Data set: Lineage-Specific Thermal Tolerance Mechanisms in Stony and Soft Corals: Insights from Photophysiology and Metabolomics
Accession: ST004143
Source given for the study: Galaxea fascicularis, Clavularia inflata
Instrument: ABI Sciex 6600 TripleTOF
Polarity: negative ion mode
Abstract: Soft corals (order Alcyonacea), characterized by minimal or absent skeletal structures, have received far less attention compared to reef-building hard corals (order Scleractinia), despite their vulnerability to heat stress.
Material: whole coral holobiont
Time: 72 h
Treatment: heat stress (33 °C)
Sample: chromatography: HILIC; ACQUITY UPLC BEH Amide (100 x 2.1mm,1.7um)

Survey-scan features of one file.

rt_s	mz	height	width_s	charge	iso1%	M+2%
368	434.949	4.3e6	9	-	-	-
368	281.026	1.7e6	3	-	-	-
368	635.003	8.8e5	11	-	-	-
368	363.029	7.8e5	3	-	-	-
368	580.905	7.4e5	3	-	-	-
368	303.008	7.3e5	3	-	-	-
368	182.013	5.7e5	3	-	-	-
368	122.022	1.8e6	11	-	-	-
368	392.938	9.5e5	3	-	-	-
368	717.006	9.1e5	9	-	-	-
368	540.913	8.5e5	3	-	-	-
369	368.977	9.0e6	9	-	-	-
369	663.917	2.9e6	7	-	-	-
369	728.881	2.5e6	7	-	-	-
369	1104.815	1.6e6	7	1	48	-
369	748.878	1.5e6	6	-	-	-
369	662.909	1.2e6	9	-	-	-
369	331.000	1.1e6	8	-	-	-
369	893.890	1.1e6	7	-	-	-
369	940.811	1.1e6	3	-	-	-
369	117.020	1.0e6	6	-	-	-
369	875.846	1.0e6	9	-	-	-
369	850.877	1.0e6	3	-	-	-
369	1010.832	9.9e5	3	-	-	-
369	654.893	9.7e5	7	-	-	-
369	1038.845	9.0e5	3	-	-	-
369	646.878	8.2e5	3	-	-	-
369	557.978	7.9e5	8	-	-	-
369	141.029	7.4e5	5	-	-	-
370	651.938	6.1e6	5	-	-	-
370	638.948	4.5e6	8	-	-	-
370	724.916	3.9e6	5	-	-	-
370	777.898	3.4e6	6	-	-	-
370	103.015	3.4e6	51	-	-	-
370	826.914	3.2e6	6	-	-	-
370	683.915	2.6e6	7	-	-	-
370	693.441	2.6e6	5	-	-	-
370	478.975	2.3e6	7	-	-	-
370	863.866	2.0e6	6	-	-	-
370	769.882	2.0e6	6	-	-	-
370	807.422	1.9e6	5	-	-	-
370	675.899	1.7e6	7	-	-	-
370	758.403	1.7e6	5	-	-	-
370	436.019	1.7e6	5	-	-	-
370	537.017	1.6e6	5	-	-	-
370	577.950	1.6e6	7	-	-	-
370	365.032	1.5e6	15	-	-	-
370	705.421	1.4e6	5	2	120	-
370	969.831	1.2e6	5	-	-	-
370	936.845	1.2e6	6	-	-	-
370	619.020	1.1e6	5	-	-	-
370	179.056	1.1e6	6	-	-	-
370	1022.812	1.0e6	8	-	-	-
370	824.461	1.0e6	5	-	-	-
370	684.417	9.8e5	5	-	-	-
370	381.009	9.5e5	17	-	-	-
370	778.401	9.4e5	7	-	-	-
370	834.845	8.7e5	9	-	-	-
370	946.371	7.7e5	6	-	-	-
370	831.383	7.6e5	5	-	-	-
370	692.939	7.7e6	5	1	21	-
370	659.953	6.0e6	6	-	-	-
370	856.944	5.9e6	3	-	-	-
370	745.920	5.9e6	6	2	47	-
370	839.904	5.4e6	5	1	19	-
370	127.997	4.9e6	7	-	-	-
370	373.010	4.8e6	6	-	-	-
370	859.902	4.2e6	5	2	56	-
370	765.918	4.1e6	6	2	47	-
370	291.008	3.7e6	6	-	-	-
370	1048.962	3.4e6	5	1	40	-
370	942.998	3.0e6	5	-	-	-
370	716.900	2.9e6	7	-	-	-
370	736.897	2.7e6	6	-	-	-
370	754.439	2.6e6	5	-	-	-
370	560.978	2.6e6	7	1	29	-
370	830.880	2.6e6	6	-	-	-
370	642.981	2.5e6	7	1	44	-
370	953.885	2.5e6	5	-	-	-
370	154.947	2.4e6	4	-	-	-
370	1109.875	2.3e6	5	-	-	-
370	642.913	2.2e6	7	-	-	-
370	396.972	2.1e6	8	-	-	-
370	660.455	2.0e6	5	-	-	-
370	799.404	2.0e6	5	2	62	-
370	652.439	2.0e6	7	2	69	-
370	871.882	2.0e6	6	-	-	-
370	557.953	1.9e6	7	-	-	-
370	370.011	1.9e6	5	-	-	-
370	1100.854	1.9e6	5	-	-	-
370	934.389	1.9e6	4	-	-	-
370	672.435	1.8e6	5	-	-	-
370	713.437	1.8e6	5	-	-	-
370	951.431	1.7e6	4	2	154	-
370	288.008	1.7e6	5	-	-	-
370	1006.865	1.6e6	7	-	-	-
370	1014.883	1.6e6	7	-	-	-
370	1047.868	1.5e6	5	-	-	-
370	975.392	1.5e6	5	2	90	-
370	565.969	1.5e6	6	-	-	-
370	1076.888	1.5e6	5	-	-	-
370	1133.837	1.4e6	4	-	-	-
370	1023.906	1.3e6	5	-	-	-
370	954.388	1.3e6	6	-	-	-
370	842.861	1.3e6	7	-	-	-
370	1085.913	1.3e6	4	-	-	-
370	1130.965	1.2e6	5	-	-	-
370	1069.376	1.1e6	3	-	-	-
370	1018.848	1.1e6	7	-	-	-
370	94.981	1.0e6	8	-	-	-
370	979.504	9.6e5	4	-	-	-
370	999.352	8.9e5	5	-	-	-
370	634.897	8.8e5	7	-	-	-
370	854.842	8.7e5	6	-	-	-
370	116.972	8.6e5	6	-	-	-
370	1081.355	8.1e5	6	-	-	-
370	886.468	7.8e5	4	-	-	-
370	77.444	7.4e5	5	-	-	-
370	748.945	7.4e5	6	-	-	-
370	248.986	7.0e5	8	-	-	-
371	860.995	9.0e6	5	1	23	-
371	639.956	8.8e6	5	1	12	-
371	774.942	8.4e6	4	1	21	-
371	1008.970	8.0e6	5	1	24	-
371	815.943	8.0e6	4	1	20	-
371	668.978	7.9e6	5	-	-	-
371	700.955	7.9e6	5	1	15	-
371	802.954	7.5e6	6	-	-	-
371	884.956	7.4e6	6	1	49	-
371	753.937	7.3e6	5	-	-	-
371	1032.931	7.2e6	5	1	28	-
371	909.926	6.9e6	3	1	17	-
371	709.979	6.8e6	5	2	45	-
371	712.935	6.7e6	5	-	-	-
371	741.956	6.7e6	5	-	-	-
371	794.938	6.6e6	5	-	-	-
371	974.889	6.5e6	6	1	21	-
371	803.960	6.5e6	4	1	28	-
371	798.903	6.3e6	5	1	20	-
371	847.920	6.2e6	4	-	-	-
371	627.976	6.2e6	5	2	47	-
371	715.039	6.2e6	5	1	20	-
371	966.960	6.0e6	5	1	31	-
371	647.973	5.6e6	5	-	-	-
371	880.906	5.4e6	4	1	20	-
371	835.940	5.1e6	5	-	-	-
371	892.886	5.0e6	5	-	-	-
371	921.907	5.0e6	4	1	29	-
371	985.009	4.4e6	5	1	33	-
371	990.920	4.3e6	5	1	68	-
371	888.922	4.3e6	4	-	-	-
371	897.947	4.3e6	4	-	-	-
371	1090.972	4.2e6	4	1	26	-
371	172.958	4.1e6	5	-	-	-
371	933.887	4.0e6	4	-	-	-
371	586.975	4.0e6	5	2	36	-
371	876.942	4.0e6	4	2	54	-
371	782.958	3.9e6	5	-	-	-
371	962.909	3.9e6	5	1	31	-
371	900.904	3.7e6	4	-	-	-
371	908.917	3.6e6	7	-	-	-
371	929.923	3.4e6	3	-	-	-
371	1114.934	3.4e6	5	1	31	-
371	729.977	3.3e6	4	-	-	-
371	722.462	3.3e6	5	2	48	-
371	681.460	3.2e6	5	-	-	-
371	998.851	3.1e6	5	-	-	-
371	606.971	3.1e6	5	2	46	-
371	816.445	3.0e6	5	2	52	-
371	823.960	3.0e6	5	-	-	-
371	669.480	2.9e6	5	-	-	-
371	734.442	2.8e6	5	2	78	-
371	979.950	2.8e6	2	-	-	-
371	775.443	2.8e6	5	2	63	-
371	795.440	2.8e6	5	-	-	-
371	1138.895	2.8e6	4	-	-	-
371	1080.854	2.8e6	6	-	-	-
371	791.982	2.7e6	4	-	-	-
371	910.428	2.7e6	5	-	-	-
371	787.424	2.6e6	4	2	100	-
371	828.426	2.6e6	4	2	78	-
371	1003.911	2.5e6	4	-	-	-
371	763.463	2.5e6	5	2	141	-
371	994.887	2.4e6	5	-	-	-
371	848.422	2.4e6	4	-	-	-
371	1027.872	2.4e6	4	2	77	-
371	869.427	2.3e6	5	2	111	-
371	916.848	2.3e6	6	-	-	-
371	673.028	2.2e6	5	-	-	-
371	904.867	2.2e6	6	-	-	-
371	1068.874	2.2e6	4	-	-	-
371	742.458	2.2e6	5	-	-	-
371	917.943	2.2e6	3	-	-	-
371	689.476	2.2e6	4	-	-	-
371	804.464	2.2e6	4	2	85	-
371	898.448	2.1e6	2	-	-	-
371	982.906	2.1e6	4	2	77	-
371	73.000	2.1e6	6	-	-	-
371	840.406	2.1e6	5	-	-	-
371	724.983	2.1e6	6	-	-	-
